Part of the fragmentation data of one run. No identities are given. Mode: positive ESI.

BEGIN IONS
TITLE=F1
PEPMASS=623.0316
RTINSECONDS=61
623.0314 100
540.0015 63
477.9908 19
456.0027 16
540.0800 15
541.0026 14
289.9573 12
526.4386 12
566.8503 11
359.4258 11
423.8404 11
542.0685 11
166.0100 11
613.3456 11
END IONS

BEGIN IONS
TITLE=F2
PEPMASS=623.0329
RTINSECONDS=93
540.0074 100
623.0350 89
558.0154 24
477.9907 22
541.0066 21
186.9600 16
556.6374 16
415.9805 14
180.1576 14
376.9626 14
402.9201 13
620.6736 13
393.9828 13
135.0451 13
END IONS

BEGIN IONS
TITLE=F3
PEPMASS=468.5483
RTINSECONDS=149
268.1286 100
187.1065 34
187.1338 34
188.1102 34
442.2509 32
217.1174 28
448.6992 25
325.1502 25
112.0550 24
129.0675 24
371.6936 22
230.1197 21
454.2392 21
136.0725 20
END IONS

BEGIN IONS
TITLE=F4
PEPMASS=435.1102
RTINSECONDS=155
136.0617 100
216.0845 20
136.0169 16
130.0495 16
137.0621 16
333.6724 16
368.0733 15
263.1536 15
155.0785 14
290.9128 14
199.1491 14
239.0526 14
93.0083 14
380.1801 14
END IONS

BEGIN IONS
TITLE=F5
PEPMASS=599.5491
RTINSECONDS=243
599.5475 100
140.1405 21
460.4134 15
404.1254 15
308.8967 14
348.9961 14
551.5085 14
488.4168 14
149.0925 14
487.4168 13
208.1404 13
133.0840 12
291.1126 12
424.9173 12
END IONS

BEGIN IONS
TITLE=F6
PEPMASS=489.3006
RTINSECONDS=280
489.3019 100
470.2866 61
413.2663 30
452.2791 24
275.1301 19
444.0036 19
414.2724 18
449.2124 17
141.0843 16
266.0601 16
124.9990 16
136.1141 16
404.2451 15
163.0396 15
END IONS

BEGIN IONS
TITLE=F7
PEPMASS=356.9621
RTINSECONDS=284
168.9962 100
105.0335 46
120.0212 24
106.0349 16
195.0789 15
170.9933 13
169.9957 9
92.0287 7
113.0971 6
213.0413 6
293.1138 6
260.9783 6
200.9512 5
144.9616 5
END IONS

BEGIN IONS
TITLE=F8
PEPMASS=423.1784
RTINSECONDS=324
142.9381 100
276.0641 19
150.0284 16
308.1983 14
342.2410 14
274.1223 13
301.0965 12
199.1377 12
363.0223 11
165.1633 11
323.2397 11
312.1753 11
352.1670 10
265.1725 10
END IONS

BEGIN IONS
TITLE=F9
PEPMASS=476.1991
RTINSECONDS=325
337.2020 100
335.1666 43
319.1957 36
355.2154 35
338.2065 28
115.9978 22
100.0781 21
119.0845 20
137.0945 19
123.0819 12
231.9785 11
320.2023 11
397.0994 11
283.2808 11
END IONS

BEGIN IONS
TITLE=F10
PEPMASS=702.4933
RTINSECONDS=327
288.2893 100
184.0731 70
289.2922 13
303.2277 7
133.0841 5
339.2839 5
438.1972 5
439.1881 4
273.2774 4
185.0714 4
186.0815 4
279.1345 4
603.3594 4
347.2459 4
END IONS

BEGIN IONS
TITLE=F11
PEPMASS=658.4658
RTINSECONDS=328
244.2643 100
245.2704 18
437.1950 11
245.3033 8
415.2055 7
326.9818 7
601.1788 7
307.2307 7
495.1262 7
164.9187 6
257.0914 6
296.8727 6
324.9935 6
477.1493 6
END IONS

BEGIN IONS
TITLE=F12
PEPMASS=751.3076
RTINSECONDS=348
437.1929 100
438.1970 38
337.1046 28
338.1091 9
339.1013 6
184.0694 5
138.0573 4
335.2198 4
453.1750 4
337.2387 4
168.8699 4
436.0020 4
211.1362 4
289.9705 4
END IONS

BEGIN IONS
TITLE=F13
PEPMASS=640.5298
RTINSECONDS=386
199.0703 100
299.1619 67
399.2499 46
242.2834 25
243.2869 18
133.0838 17
371.1558 17
144.0752 13
343.2224 13
225.0880 12
200.0772 12
400.2524 12
211.0993 11
327.0899 11
END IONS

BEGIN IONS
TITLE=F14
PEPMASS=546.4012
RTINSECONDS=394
184.0733 100
165.0889 39
247.2021 26
209.1129 21
318.2137 20
291.2321 20
249.1472 19
292.2373 17
107.0840 17
239.1452 16
283.2277 16
249.1853 16
272.2500 16
277.2316 16
END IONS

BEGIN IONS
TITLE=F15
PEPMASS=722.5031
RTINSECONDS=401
184.0734 100
177.1101 42
133.0857 33
185.0793 15
291.2316 13
165.0912 11
335.2563 10
255.1586 10
131.0718 9
299.1819 8
221.1375 8
666.5001 7
134.0913 6
175.0993 6
END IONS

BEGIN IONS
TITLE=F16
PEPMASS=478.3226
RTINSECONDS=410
478.3211 100
341.3061 18
270.3139 6
310.3143 6
98.9826 4
210.0920 3
124.0137 2
155.0167 2
211.0905 2
361.1693 2
196.0839 2
165.1610 2
476.1815 2
251.2101 2
END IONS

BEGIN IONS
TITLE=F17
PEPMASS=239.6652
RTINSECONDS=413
218.1332 100
204.1190 80
181.0898 25
154.1221 25
140.0933 24
176.0959 22
165.0997 20
190.1040 20
83.9287 19
181.1514 19
107.0881 18
109.0989 18
121.1075 18
168.0602 18
END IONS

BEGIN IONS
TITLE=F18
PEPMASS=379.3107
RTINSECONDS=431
379.3092 100
195.0941 11
160.9501 9
149.0246 8
184.0758 8
146.1174 7
359.3418 7
158.0881 7
288.2034 7
211.1423 7
264.2652 7
377.3444 7
377.1861 6
321.2274 6
END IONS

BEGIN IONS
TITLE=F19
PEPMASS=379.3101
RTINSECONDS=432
379.3110 100
195.0869 20
184.0733 17
373.0667 12
209.1972 12
149.1096 11
182.0808 11
100.0752 11
144.0822 11
377.3019 10
158.9590 10
135.1212 9
147.1138 9
357.1497 9
END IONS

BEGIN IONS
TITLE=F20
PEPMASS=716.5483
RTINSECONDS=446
184.0732 100
177.1138 18
133.0856 16
503.3007 8
186.0720 7
575.4951 7
577.5173 6
459.2817 6
145.1219 5
135.0934 5
208.1376 4
671.4857 4
138.1275 4
395.1135 4
END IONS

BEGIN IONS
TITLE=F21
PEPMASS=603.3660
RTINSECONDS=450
313.1781 100
314.1828 17
331.1785 15
348.2699 11
301.1378 10
102.0715 10
351.2423 10
452.9275 10
118.0880 9
313.2180 9
311.2661 9
317.1927 9
85.9787 9
299.2232 9
END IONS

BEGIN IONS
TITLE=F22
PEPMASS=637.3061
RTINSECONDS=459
581.2421 100
525.1876 38
393.0828 30
581.2996 24
179.0717 23
306.2755 23
184.0723 20
337.0341 20
348.2925 19
469.1239 18
308.2267 15
582.2484 14
347.3460 14
508.3141 14
END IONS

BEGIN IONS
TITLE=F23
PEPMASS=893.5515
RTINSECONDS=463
313.1776 100
331.1883 23
314.1812 23
332.1908 5
315.1848 2
333.1906 1
END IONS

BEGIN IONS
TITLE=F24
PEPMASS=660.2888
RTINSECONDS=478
660.2939 100
503.4999 54
502.5012 41
521.5142 40
391.1721 30
264.2685 30
520.5058 28
252.2758 25
313.2614 25
379.2269 25
149.1071 25
307.2290 24
166.0868 23
285.0265 23
END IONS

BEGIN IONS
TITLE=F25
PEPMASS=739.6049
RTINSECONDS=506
381.2968 100
184.0729 43
382.3000 17
185.0762 7
186.0784 4
682.4760 4
383.2998 4
385.2349 4
600.5377 3
683.4846 3
601.5443 2
558.4760 2
737.5703 2
454.4971 2
END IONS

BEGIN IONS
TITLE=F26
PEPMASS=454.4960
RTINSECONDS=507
454.4931 100
198.2249 30
255.2813 30
254.2826 26
254.3064 23
436.4899 22
437.4808 19
227.2598 19
226.2532 17
258.2728 14
452.4653 14
237.1772 13
253.1602 13
449.3469 13
END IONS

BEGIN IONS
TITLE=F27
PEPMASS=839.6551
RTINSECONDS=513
184.0723 100
185.0763 13
839.6529 12
146.9811 10
579.5410 10
780.5785 10
189.1102 9
563.3627 8
383.4538 8
837.6404 8
125.0000 8
245.1100 8
361.2594 7
140.0638 7
END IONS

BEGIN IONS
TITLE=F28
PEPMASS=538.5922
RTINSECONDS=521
538.5906 100
397.3717 16
282.3116 14
520.5858 12
286.3046 12
181.0497 7
333.2695 7
268.2926 6
269.1691 6
504.5295 6
163.0195 6
98.9806 6
171.0808 6
282.2215 6
END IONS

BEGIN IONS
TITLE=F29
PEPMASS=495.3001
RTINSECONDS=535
495.3011 100
254.2451 10
492.3960 9
336.3721 7
255.2430 7
345.2856 7
91.0652 6
448.4426 6
141.1223 6
150.0919 6
184.0712 6
393.2906 6
283.2710 6
347.3349 6
END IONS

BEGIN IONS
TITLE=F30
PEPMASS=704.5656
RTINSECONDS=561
184.0744 100
355.0710 54
429.0895 31
223.0654 30
299.0619 22
356.0718 22
371.1021 21
285.0112 20
373.0923 20
357.0694 19
359.0318 19
300.0629 15
431.0901 13
563.5057 12
END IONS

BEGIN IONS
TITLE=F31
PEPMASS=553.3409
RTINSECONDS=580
497.2814 100
498.2810 29
497.3449 16
441.2207 15
550.6171 15
551.6367 11
550.4124 11
241.1862 10
270.2857 10
497.1403 10
279.2704 10
156.1645 10
107.0839 9
442.2214 9
END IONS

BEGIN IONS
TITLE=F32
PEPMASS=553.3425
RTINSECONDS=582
497.2805 100
498.2824 29
441.2134 19
442.2191 6
499.2815 6
420.2358 6
550.6311 5
551.6307 5
284.3432 4
515.3034 3
497.3790 3
197.0832 3
225.1450 3
355.0650 3
END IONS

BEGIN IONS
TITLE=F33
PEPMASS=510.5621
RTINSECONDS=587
510.5644 100
286.3109 20
492.5479 20
493.5637 15
508.5438 14
508.5777 14
254.2848 12
394.3645 12
269.2513 11
282.3147 11
287.3175 11
508.5612 11
198.1747 11
397.4574 11
END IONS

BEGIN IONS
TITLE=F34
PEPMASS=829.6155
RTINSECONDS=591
184.0734 100
185.0768 12
829.6196 11
480.5150 9
652.6157 9
350.2694 6
351.2489 6
634.6080 6
523.6011 5
766.5909 5
522.6248 5
265.2687 5
287.8430 5
827.8187 5
END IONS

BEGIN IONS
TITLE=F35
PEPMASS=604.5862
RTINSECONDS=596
124.0867 100
125.0858 33
336.2271 16
137.0601 15
262.0848 15
257.2482 15
604.5784 14
130.0974 13
216.1226 13
127.0860 13
173.1309 13
175.1191 12
480.1337 12
256.2608 12
END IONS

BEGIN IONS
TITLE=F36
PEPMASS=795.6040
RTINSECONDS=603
184.0732 100
185.0774 32
247.2047 25
522.3762 24
164.0066 19
793.5042 18
146.9810 18
284.3018 18
793.6349 18
657.5629 17
264.2635 17
149.1263 16
252.2439 16
429.3266 16
END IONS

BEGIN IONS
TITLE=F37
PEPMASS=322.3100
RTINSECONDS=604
322.3094 100
268.1325 12
135.1140 11
111.0778 11
186.0230 10
252.1114 10
185.1024 10
263.1885 9
120.9848 9
237.1038 9
262.1158 8
125.0967 8
282.3077 8
162.1271 8
END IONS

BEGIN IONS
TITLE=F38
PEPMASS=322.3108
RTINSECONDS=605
322.3094 100
147.1191 9
227.0879 9
278.2525 9
320.1757 9
227.7774 9
139.1109 8
172.0733 8
160.0943 8
271.6998 7
110.0959 7
166.1207 7
191.1171 6
167.1470 6
END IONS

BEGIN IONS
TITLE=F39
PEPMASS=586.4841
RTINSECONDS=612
586.4834 100
545.4308 15
545.3797 13
503.2502 11
449.9265 10
334.2093 9
267.1874 9
264.2744 9
319.3252 8
268.2216 8
237.0987 8
583.6044 8
277.1494 8
540.4286 8
END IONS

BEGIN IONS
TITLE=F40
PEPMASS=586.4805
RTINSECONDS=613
586.4805 100
584.6080 6
111.1200 5
298.2753 5
298.3179 5
97.1031 4
190.0986 4
475.4402 4
140.1182 4
147.1164 4
145.1173 4
493.5398 4
546.3306 4
268.3155 4
END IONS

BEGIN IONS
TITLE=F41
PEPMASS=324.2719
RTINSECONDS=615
324.2726 100
189.9999 13
217.2017 13
307.2364 12
237.1104 11
266.1751 11
96.0502 11
151.1164 10
175.0924 9
155.0761 9
284.3159 9
322.2581 9
121.0988 8
117.0472 8
END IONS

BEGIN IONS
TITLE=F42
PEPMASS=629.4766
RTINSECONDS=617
629.4718 100
264.2693 21
328.2881 18
317.2104 17
373.2363 15
585.4921 14
627.4550 14
117.0645 13
239.1227 13
527.3657 13
382.4123 13
562.5245 13
295.1630 13
576.5325 12
END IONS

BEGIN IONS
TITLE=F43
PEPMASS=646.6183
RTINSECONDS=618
264.2693 100
282.2795 36
265.2695 34
262.2560 19
109.1031 14
252.2681 13
79.8833 11
282.3253 10
133.0869 8
612.2887 8
270.3315 8
213.1054 8
166.1486 7
643.5273 7
END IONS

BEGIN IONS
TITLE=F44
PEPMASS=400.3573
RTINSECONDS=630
400.3554 100
398.2987 20
249.1132 14
156.1349 14
363.2047 14
109.0678 13
136.0842 13
293.1958 13
109.1031 12
124.0876 12
146.0983 12
172.1251 12
235.1709 12
254.2787 12
END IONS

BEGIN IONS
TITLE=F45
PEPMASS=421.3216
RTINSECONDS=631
421.3206 100
419.3615 16
403.3087 15
171.1408 12
294.2791 11
365.1583 10
317.1793 10
190.9492 9
207.0908 9
212.0852 9
353.2951 9
148.9822 9
203.0420 9
249.0724 9
END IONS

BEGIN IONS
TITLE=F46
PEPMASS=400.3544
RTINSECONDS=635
400.3563 100
172.1380 11
144.1111 9
341.2938 8
293.2097 8
205.0468 7
236.1323 7
111.0447 7
114.0878 7
179.0682 7
241.1189 7
137.8617 7
267.1904 7
355.2086 7
END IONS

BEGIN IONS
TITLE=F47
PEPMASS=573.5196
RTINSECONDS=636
573.5198 100
571.5102 95
124.0877 67
311.2991 66
125.0950 61
204.1114 51
571.4698 47
370.3516 45
130.1608 43
528.4897 39
207.1900 38
369.1197 37
460.3197 36
132.1047 35
END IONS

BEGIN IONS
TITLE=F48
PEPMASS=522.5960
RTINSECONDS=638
250.2563 100
522.5908 59
264.2710 37
466.5404 24
252.2712 24
282.3169 21
506.5199 19
238.3002 17
265.2757 17
123.1196 16
235.2446 15
418.8641 15
113.1008 14
183.1182 14
END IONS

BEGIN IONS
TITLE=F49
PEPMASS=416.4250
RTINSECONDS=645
416.4265 100
185.1539 13
124.0940 12
318.2558 11
378.2752 10
149.0633 10
371.2391 10
373.3391 10
315.1429 10
372.3527 10
137.1271 10
347.3047 9
414.3207 9
135.0056 9
END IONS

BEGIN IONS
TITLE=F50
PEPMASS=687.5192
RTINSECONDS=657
619.5313 100
620.5294 32
685.4370 31
685.6363 22
684.5721 19
109.1284 17
328.2424 16
459.3830 16
292.2820 15
187.1510 14
561.5072 14
646.5981 14
581.6526 14
622.5557 14
END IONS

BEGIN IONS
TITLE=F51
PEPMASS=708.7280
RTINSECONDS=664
607.5788 100
663.6575 78
551.4950 69
664.6582 55
608.5786 47
184.1307 31
553.5197 24
665.6550 24
496.4275 19
552.4927 17
185.1287 15
663.7452 14
375.2697 14
133.1242 13
END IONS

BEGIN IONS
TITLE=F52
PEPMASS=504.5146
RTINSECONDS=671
504.5134 100
239.2578 17
501.5081 15
121.0725 13
158.9646 12
240.2699 12
228.2360 11
490.5590 11
178.1275 11
480.5202 11
256.9990 10
159.1170 10
193.1555 10
153.1292 9
END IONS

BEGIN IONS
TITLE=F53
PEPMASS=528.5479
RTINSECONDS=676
528.5479 100
525.5756 29
526.5681 20
283.3158 16
526.5353 14
506.7448 12
481.2378 12
161.1287 12
364.3558 11
258.2839 10
135.1162 10
272.2916 10
352.3714 10
251.1588 9
END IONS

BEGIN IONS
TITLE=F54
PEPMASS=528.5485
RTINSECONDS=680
528.5487 100
525.5778 20
526.5851 18
526.5331 11
163.0318 9
226.8830 9
282.3085 9
411.3896 9
525.4664 8
268.2950 8
285.2273 8
254.2859 8
514.1369 8
179.2057 7
END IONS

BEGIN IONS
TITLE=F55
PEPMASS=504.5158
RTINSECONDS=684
504.5140 100
124.0874 27
501.5182 18
322.7093 14
250.2764 13
266.2757 13
132.1005 13
99.0780 11
291.2296 11
456.5587 11
226.2534 11
301.2741 11
477.5206 11
502.4316 11
END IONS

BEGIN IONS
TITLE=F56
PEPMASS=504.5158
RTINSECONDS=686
504.5151 100
151.1486 7
501.5398 7
116.0818 7
501.3437 6
121.1013 6
467.4268 6
201.1153 6
111.0931 6
238.2511 6
484.4627 6
457.4002 6
203.1387 5
240.2694 5
END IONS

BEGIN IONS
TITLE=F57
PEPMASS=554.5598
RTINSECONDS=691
264.2681 100
282.2769 22
554.5657 19
265.2697 19
552.6030 17
278.2845 10
495.5639 10
283.2821 9
494.5647 9
252.2665 9
492.5467 7
270.2773 7
253.2743 7
250.2574 7
END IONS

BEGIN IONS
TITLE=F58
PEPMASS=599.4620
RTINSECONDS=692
599.4639 100
311.2872 17
321.2337 17
125.1344 16
347.2003 15
597.3380 14
265.2679 13
139.1477 12
495.5803 12
296.3343 11
266.7052 11
282.2807 11
209.0385 11
310.3440 10
END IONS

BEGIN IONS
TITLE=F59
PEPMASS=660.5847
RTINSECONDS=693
660.5838 100
124.0838 44
495.5536 23
111.1193 21
191.1073 19
264.2693 18
658.5989 18
347.2957 17
112.1189 17
591.4288 17
278.2852 17
548.4944 17
377.2728 16
145.0445 15
END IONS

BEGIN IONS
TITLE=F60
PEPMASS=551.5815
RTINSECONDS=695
264.2685 100
492.5457 23
282.2796 20
252.2666 14
265.2703 11
493.5584 11
494.5645 11
296.3297 10
532.5444 9
533.5439 9
278.2816 9
253.2701 6
268.2638 6
264.3068 5
END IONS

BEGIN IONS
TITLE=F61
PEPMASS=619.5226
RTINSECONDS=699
619.5233 100
617.5227 30
264.2652 27
617.4702 25
133.0877 23
341.3028 21
362.3041 19
283.2566 19
237.1524 18
494.5860 17
361.7424 15
450.2274 15
617.6329 15
266.1211 14
END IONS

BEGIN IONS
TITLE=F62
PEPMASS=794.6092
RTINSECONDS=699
494.5667 100
794.6125 62
495.5647 53
483.5253 20
198.8680 16
660.6921 16
196.8647 16
258.1433 16
199.0587 16
204.1189 16
605.5563 15
258.2870 14
542.4975 14
662.5892 14
END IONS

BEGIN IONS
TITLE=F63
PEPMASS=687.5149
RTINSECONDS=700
619.5247 100
620.5284 39
494.5673 24
684.6250 16
148.9882 14
563.4603 13
565.5922 12
123.1172 12
195.1246 12
619.0842 12
685.4317 11
133.0932 11
576.3264 11
149.1508 11
END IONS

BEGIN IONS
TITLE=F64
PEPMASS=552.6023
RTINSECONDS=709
552.6019 100
264.2682 53
492.5457 38
550.5519 28
534.5652 28
270.3155 27
533.5388 25
493.5569 23
550.6246 22
532.5437 22
268.2983 20
494.5645 18
270.2784 18
282.2771 17
END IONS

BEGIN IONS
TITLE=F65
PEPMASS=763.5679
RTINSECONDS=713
184.0729 100
494.5666 71
763.5682 37
495.5739 29
482.5294 21
483.5298 16
760.8235 15
184.1076 15
185.0759 13
179.0949 13
118.0882 12
314.2165 12
627.5472 12
410.4004 12
END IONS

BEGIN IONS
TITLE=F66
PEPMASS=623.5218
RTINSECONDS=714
623.5231 100
268.2983 21
172.0885 20
606.6205 19
287.9539 18
207.1267 16
283.2744 16
231.0585 15
166.0921 15
520.5858 15
294.1596 15
559.5862 15
336.6893 14
283.3199 13
END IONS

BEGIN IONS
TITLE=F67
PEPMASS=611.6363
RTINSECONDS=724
611.6328 100
313.2151 9
324.3703 7
550.4775 7
482.5898 7
264.3013 7
284.3465 7
161.1574 7
609.6098 7
217.1361 6
259.1339 6
551.7095 6
329.3695 6
518.6121 6
END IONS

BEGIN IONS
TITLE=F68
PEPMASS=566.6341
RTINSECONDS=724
264.3060 100
282.3186 38
265.3079 32
252.3045 24
564.6854 19
283.3223 16
292.3417 10
308.3353 8
284.3346 7
236.2708 7
520.6564 7
324.3703 6
109.1158 6
299.3466 5
END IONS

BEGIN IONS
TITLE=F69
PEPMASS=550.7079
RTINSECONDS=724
550.7054 100
286.3540 44
285.3396 25
268.3383 24
282.3167 21
264.3054 20
534.6343 19
284.3338 18
286.3142 16
75.9191 16
288.2347 16
297.2753 16
532.6339 16
265.3061 15
END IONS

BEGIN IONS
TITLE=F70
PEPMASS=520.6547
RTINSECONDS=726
520.6526 100
264.3055 87
282.3189 31
256.2977 29
518.6036 27
254.3208 23
517.3935 16
268.3354 15
311.3383 15
397.4289 15
252.3107 14
472.5703 14
299.1107 14
211.0449 13
END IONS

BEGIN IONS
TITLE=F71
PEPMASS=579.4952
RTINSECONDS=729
579.4911 100
576.5522 27
125.1304 18
577.5600 16
520.5821 15
135.1213 13
282.3154 13
298.3134 13
254.2777 13
242.2485 12
119.0102 12
540.5109 12
270.2910 12
438.4222 11
END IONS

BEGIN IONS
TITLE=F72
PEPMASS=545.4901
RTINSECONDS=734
545.4890 100
264.2679 19
282.2795 7
543.5673 7
252.2700 4
542.5628 4
181.0629 4
543.6292 4
528.5294 3
242.2647 3
283.2697 3
332.3373 3
425.3969 3
543.5110 3
END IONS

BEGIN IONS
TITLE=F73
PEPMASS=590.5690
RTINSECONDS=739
308.2983 100
325.3210 54
588.5335 39
307.3140 21
309.2943 21
590.5697 15
326.3232 15
309.3700 11
310.3080 10
409.0091 9
283.2721 9
587.6024 9
543.4437 9
545.3618 9
END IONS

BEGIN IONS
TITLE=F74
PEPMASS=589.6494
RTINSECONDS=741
308.3399 100
325.3692 30
307.3535 18
309.3400 16
326.3711 15
125.1086 13
587.6842 12
386.4123 11
587.6101 11
196.1542 11
545.4394 11
126.0821 11
331.1912 11
367.1666 10
END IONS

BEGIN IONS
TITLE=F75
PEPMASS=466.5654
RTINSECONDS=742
466.5662 100
242.2765 12
243.2897 9
464.3629 9
126.0975 8
316.3578 7
286.2134 7
128.1573 7
219.2416 7
185.0077 6
284.3265 6
380.9174 6
105.0846 6
375.2278 6
END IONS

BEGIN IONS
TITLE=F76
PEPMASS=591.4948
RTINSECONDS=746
591.4965 100
588.5263 42
309.3000 33
482.5335 29
262.2480 28
589.5373 26
589.5779 26
325.3214 25
589.4399 24
415.8615 22
577.5150 20
149.1337 20
410.3186 19
310.3176 19
END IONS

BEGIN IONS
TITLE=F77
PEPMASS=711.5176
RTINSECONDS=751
643.5268 100
482.5302 33
483.5338 27
496.2837 26
645.5198 25
571.4772 24
118.1060 23
708.6498 23
190.0967 21
117.0886 20
288.2083 20
202.1770 19
407.3228 18
495.5666 18
END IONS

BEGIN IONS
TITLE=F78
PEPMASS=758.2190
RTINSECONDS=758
184.0719 100
299.0622 93
429.0887 43
355.0734 42
359.0252 40
503.1104 31
249.1793 28
430.0901 27
415.0306 22
508.5622 22
225.0445 21
301.0530 21
482.5312 20
360.0250 20
END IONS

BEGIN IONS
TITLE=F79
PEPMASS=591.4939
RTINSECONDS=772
591.4976 100
313.2734 30
284.2953 20
158.9589 17
292.3007 13
239.2346 13
363.2418 12
263.2403 11
390.0171 11
312.2840 11
319.3240 11
145.1218 11
264.2669 11
482.5522 10
END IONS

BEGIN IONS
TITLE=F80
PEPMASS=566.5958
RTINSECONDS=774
284.2929 100
508.5445 79
266.2795 54
564.6061 53
550.5520 46
256.3105 43
314.2820 41
564.6658 41
268.3125 39
97.1008 36
282.3098 36
345.2440 35
533.5718 35
550.6163 35
END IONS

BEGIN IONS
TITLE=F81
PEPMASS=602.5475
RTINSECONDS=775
602.5504 100
599.6075 19
312.3024 17
311.3044 16
599.5452 15
600.5396 14
303.2279 13
232.0591 12
326.3307 11
361.3156 10
125.1033 10
239.2141 10
317.2349 10
243.8913 10
END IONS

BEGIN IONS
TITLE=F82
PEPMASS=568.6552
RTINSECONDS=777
568.6555 100
284.3332 27
266.3194 8
551.6333 7
312.3658 6
349.3360 6
550.6346 6
449.2262 5
226.9756 5
282.3370 5
312.3398 5
124.1039 5
565.6896 5
210.9451 5
END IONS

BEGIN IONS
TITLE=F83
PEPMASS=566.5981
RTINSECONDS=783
522.6020 100
421.2589 89
190.9081 86
123.0403 78
143.0749 72
124.0854 71
284.2990 69
138.9022 68
228.2303 67
260.0258 66
281.2209 66
310.3138 65
257.2989 64
465.2026 64
END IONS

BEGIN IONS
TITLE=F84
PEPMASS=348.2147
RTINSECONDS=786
230.1407 100
148.0866 48
206.1387 14
231.1436 8
165.1153 7
124.0833 7
107.0615 6
149.0912 5
190.0468 5
232.7723 5
248.1549 5
123.0690 5
175.0559 5
189.1124 5
END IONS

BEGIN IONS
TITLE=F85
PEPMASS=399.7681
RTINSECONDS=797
184.0729 100
370.2410 51
357.2333 50
256.0026 43
371.2632 26
388.2484 24
321.2061 23
362.2539 23
294.1485 20
339.2198 19
264.2674 18
331.2160 18
274.0111 18
336.9996 18
END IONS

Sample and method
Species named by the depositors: Pseudomonas aeruginosa group
Instrument: maXis
Study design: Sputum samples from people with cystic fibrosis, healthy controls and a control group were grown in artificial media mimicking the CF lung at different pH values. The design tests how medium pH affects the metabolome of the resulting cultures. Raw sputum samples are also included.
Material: sputum culture in artificial CF medium
Setting: pH 6
Health: cystic fibrosis
Data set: WinCF pH Experiments
Accession: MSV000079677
